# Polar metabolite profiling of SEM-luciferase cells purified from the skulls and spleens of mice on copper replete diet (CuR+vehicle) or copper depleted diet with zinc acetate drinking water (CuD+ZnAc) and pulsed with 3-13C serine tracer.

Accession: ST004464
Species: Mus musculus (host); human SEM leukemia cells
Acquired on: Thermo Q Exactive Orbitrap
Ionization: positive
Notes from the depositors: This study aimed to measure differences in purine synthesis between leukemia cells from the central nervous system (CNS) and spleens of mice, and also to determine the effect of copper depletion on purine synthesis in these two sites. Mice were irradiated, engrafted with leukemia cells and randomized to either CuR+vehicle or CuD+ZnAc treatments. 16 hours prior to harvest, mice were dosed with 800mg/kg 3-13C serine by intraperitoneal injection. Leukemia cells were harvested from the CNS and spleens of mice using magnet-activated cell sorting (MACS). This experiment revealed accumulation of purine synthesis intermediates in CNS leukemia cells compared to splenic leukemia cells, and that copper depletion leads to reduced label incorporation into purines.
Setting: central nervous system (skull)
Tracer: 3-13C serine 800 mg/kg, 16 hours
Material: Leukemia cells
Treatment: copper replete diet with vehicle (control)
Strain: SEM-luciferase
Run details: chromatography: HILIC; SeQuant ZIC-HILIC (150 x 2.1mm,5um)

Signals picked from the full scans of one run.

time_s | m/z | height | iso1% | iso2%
274 | 250.068 | 2.7e5 | - | -
274 | 208.168 | 2.5e5 | - | -
274 | 560.294 | 2.3e5 | - | -
274 | 261.123 | 2.3e5 | - | -
274 | 138.054 | 1.9e5 | - | -
274 | 158.080 | 1.6e5 | - | -
275 | 177.057 | 7.4e5 | - | -
275 | 436.906 | 4.2e5 | - | -
275 | 281.130 | 3.0e5 | - | -
275 | 131.081 | 2.8e5 | - | -
275 | 156.076 | 2.5e5 | - | -
275 | 106.086 | 2.3e5 | - | -
275 | 403.096 | 2.1e5 | - | -
275 | 658.475 | 1.7e5 | - | -
275 | 350.141 | 1.7e5 | - | -
275 | 380.318 | 1.4e5 | - | -
276 | 560.012 | 7.0e5 | - | -
276 | 168.011 | 5.5e5 | - | -
276 | 122.071 | 4.8e5 | - | -
276 | 112.086 | 4.6e5 | - | -
276 | 90.547 | 4.4e5 | - | -
276 | 364.971 | 4.4e5 | - | -
276 | 753.530 | 3.7e5 | - | -
276 | 90.546 | 3.5e5 | - | -
276 | 269.080 | 3.1e5 | - | -
276 | 158.096 | 2.4e5 | - | -
276 | 396.177 | 2.4e5 | - | -
276 | 132.060 | 2.0e5 | - | -
277 | 526.397 | 4.1e5 | - | -
277 | 614.449 | 2.9e5 | - | -
277 | 118.056 | 2.7e5 | - | -
277 | 91.714 | 2.0e5 | - | -
277 | 813.653 | 1.7e5 | - | -
277 | 155.106 | 1.6e5 | - | -
278 | 207.015 | 2.7e5 | - | -
278 | 350.310 | 2.6e5 | - | -
278 | 290.259 | 2.2e5 | - | -
278 | 227.136 | 2.2e5 | - | -
278 | 362.140 | 1.6e5 | - | -
279 | 138.115 | 7.4e5 | - | -
279 | 118.072 | 4.4e5 | - | -
279 | 303.064 | 2.6e5 | - | -
279 | 468.360 | 2.4e5 | - | -
279 | 366.986 | 1.8e5 | - | -
279 | 846.876 | 1.4e5 | - | -
280 | 118.076 | 7.4e5 | - | -
280 | 118.071 | 6.5e5 | - | -
280 | 815.434 | 2.4e5 | - | -
280 | 709.459 | 2.3e5 | - | -
280 | 136.021 | 2.2e5 | - | -
280 | 424.340 | 2.1e5 | - | -
280 | 174.127 | 1.8e5 | - | -
280 | 193.001 | 1.7e5 | - | -
280 | 247.160 | 1.3e5 | - | -
282 | 95.060 | 2.1e5 | - | -
282 | 171.185 | 2.0e5 | - | -
284 | 140.068 | 1.3e6 | - | -
284 | 172.152 | 3.2e5 | - | -
284 | 410.918 | 2.3e5 | - | -
284 | 73.088 | 1.4e5 | - | -
285 | 450.907 | 1.1e6 | - | -
285 | 466.878 | 4.0e5 | - | -
285 | 102.066 | 2.9e5 | - | -
285 | 149.059 | 1.9e5 | - | -
286 | 245.059 | 1.3e6 | - | -
286 | 112.075 | 2.0e5 | - | -
286 | 571.993 | 1.7e5 | - | -
286 | 90.659 | 1.5e5 | - | -
287 | 844.407 | 7.1e5 | - | -
287 | 264.072 | 3.3e5 | - | -
287 | 192.137 | 2.3e5 | - | -
288 | 118.094 | 1.1e6 | - | -
288 | 239.144 | 6.3e5 | - | -
288 | 832.875 | 2.8e5 | - | -
288 | 358.351 | 1.9e5 | - | -
288 | 156.076 | 1.7e5 | - | -
290 | 118.077 | 1.2e6 | - | -
290 | 112.086 | 6.9e5 | - | -
290 | 237.191 | 5.8e5 | - | -
290 | 415.991 | 3.6e5 | - | -
290 | 831.430 | 2.6e5 | - | -
290 | 168.010 | 2.2e5 | - | -
290 | 205.118 | 2.0e5 | - | -
291 | 118.065 | 8.4e5 | - | -
291 | 136.039 | 3.3e5 | - | -
291 | 91.713 | 2.3e5 | - | -
291 | 797.592 | 2.3e5 | - | -
291 | 745.524 | 1.9e5 | - | -
292 | 118.050 | 1.5e6 | - | -
292 | 845.410 | 4.4e5 | - | -
292 | 208.168 | 1.9e5 | - | -
292 | 242.170 | 1.8e5 | - | -
292 | 156.042 | 1.7e5 | - | -
292 | 87.399 | 1.6e5 | - | -
292 | 246.063 | 1.3e5 | - | -
293 | 200.175 | 6.9e5 | - | -
293 | 118.109 | 3.3e5 | - | -
293 | 85.028 | 2.5e5 | - | -
293 | 432.255 | 2.1e5 | - | -
293 | 184.096 | 2.1e5 | - | -
293 | 113.071 | 1.7e5 | - | -
293 | 754.537 | 1.6e5 | - | -
293 | 150.127 | 1.5e5 | - | -
294 | 205.104 | 2.9e5 | - | -
294 | 105.056 | 2.6e5 | - | -
294 | 106.048 | 2.2e5 | - | -
294 | 102.091 | 1.9e5 | - | -
294 | 245.188 | 1.6e5 | - | -
294 | 490.158 | 1.6e5 | - | -
295 | 117.057 | 3.6e5 | - | -
295 | 706.504 | 2.2e5 | - | -
295 | 145.083 | 2.0e5 | - | -
295 | 215.127 | 1.8e5 | - | -
295 | 269.203 | 1.7e5 | - | -
295 | 451.910 | 1.7e5 | - | -
295 | 577.967 | 1.6e5 | - | -
295 | 368.297 | 1.3e5 | - | -
295 | 283.068 | 1.3e5 | - | -
296 | 151.054 | 2.9e5 | - | -
296 | 189.067 | 2.3e5 | - | -
296 | 119.068 | 2.2e5 | - | -
296 | 134.031 | 2.1e5 | - | -
296 | 117.085 | 1.9e5 | - | -
296 | 157.133 | 1.6e5 | - | -
298 | 88.075 | 1.6e6 | - | -
298 | 199.107 | 1.2e6 | - | -
298 | 132.080 | 7.7e5 | - | -
298 | 170.059 | 7.0e5 | - | -
298 | 151.057 | 6.5e5 | - | -
298 | 206.093 | 3.7e5 | - | -
298 | 601.034 | 2.7e5 | - | -
298 | 118.100 | 2.7e5 | - | -
298 | 204.111 | 2.6e5 | - | -
298 | 227.180 | 2.6e5 | - | -
298 | 227.076 | 2.5e5 | - | -
298 | 142.064 | 2.1e5 | - | -
298 | 763.563 | 2.1e5 | - | -
298 | 859.404 | 2.0e5 | - | -
298 | 115.054 | 1.9e5 | - | -
298 | 203.061 | 1.7e5 | - | -
298 | 766.501 | 1.7e5 | - | -
298 | 175.147 | 1.7e5 | - | -
298 | 310.099 | 1.4e5 | - | -
298 | 156.149 | 1.2e5 | - | -
299 | 216.131 | 1.2e6 | - | -
299 | 130.064 | 3.3e5 | - | -
299 | 366.281 | 2.0e5 | - | -
299 | 112.039 | 1.7e5 | - | -
299 | 796.510 | 1.6e5 | - | -
299 | 124.039 | 1.4e5 | - | -
300 | 144.080 | 1.6e6 | - | -
300 | 188.061 | 4.2e5 | - | -
300 | 143.072 | 3.2e5 | - | -
300 | 140.044 | 1.9e5 | - | -
300 | 150.107 | 1.9e5 | - | -
300 | 179.063 | 1.7e5 | - | -
300 | 267.188 | 1.6e5 | - | -
300 | 438.195 | 1.3e5 | - | -
300 | 200.183 | 1.3e5 | - | -
301 | 118.065 | 1.3e6 | - | -
301 | 135.027 | 1.1e6 | - | -
301 | 205.087 | 2.1e5 | - | -
301 | 171.076 | 1.7e5 | - | -
301 | 221.089 | 1.5e5 | - | -
301 | 148.042 | 1.4e5 | - | -
301 | 171.063 | 1.3e5 | - | -
302 | 119.083 | 9.6e5 | - | -
302 | 150.064 | 6.4e5 | - | -
302 | 155.068 | 5.4e5 | - | -
302 | 109.063 | 5.2e5 | - | -
302 | 830.426 | 3.7e5 | - | -
302 | 207.102 | 3.1e5 | - | -
302 | 127.072 | 1.9e5 | - | -
302 | 152.070 | 1.8e5 | - | -
302 | 150.008 | 1.7e5 | - | -
302 | 718.540 | 1.3e5 | - | -
302 | 518.223 | 1.1e5 | - | -
303 | 150.052 | 4.5e5 | - | -
303 | 188.079 | 3.9e5 | - | -
303 | 188.062 | 3.2e5 | - | -
303 | 205.105 | 3.1e5 | - | -
303 | 506.224 | 2.4e5 | - | -
303 | 160.075 | 2.3e5 | - | -
303 | 650.434 | 1.8e5 | - | -
303 | 368.406 | 1.8e5 | - | -
303 | 512.382 | 1.7e5 | - | -
303 | 119.085 | 1.6e5 | - | -
303 | 545.996 | 1.6e5 | - | -
303 | 709.458 | 1.5e5 | - | -
303 | 244.148 | 1.4e5 | - | -
303 | 744.555 | 1.4e5 | - | -
303 | 72.050 | 1.4e5 | - | -
303 | 186.148 | 1.2e5 | - | -
305 | 747.538 | 1.4e5 | - | -
306 | 255.200 | 1.8e5 | - | -
306 | 445.310 | 1.6e5 | - | -
306 | 95.060 | 1.4e5 | - | -
306 | 150.107 | 1.4e5 | - | -
306 | 150.068 | 1.2e5 | - | -
306 | 171.185 | 1.2e5 | - | -
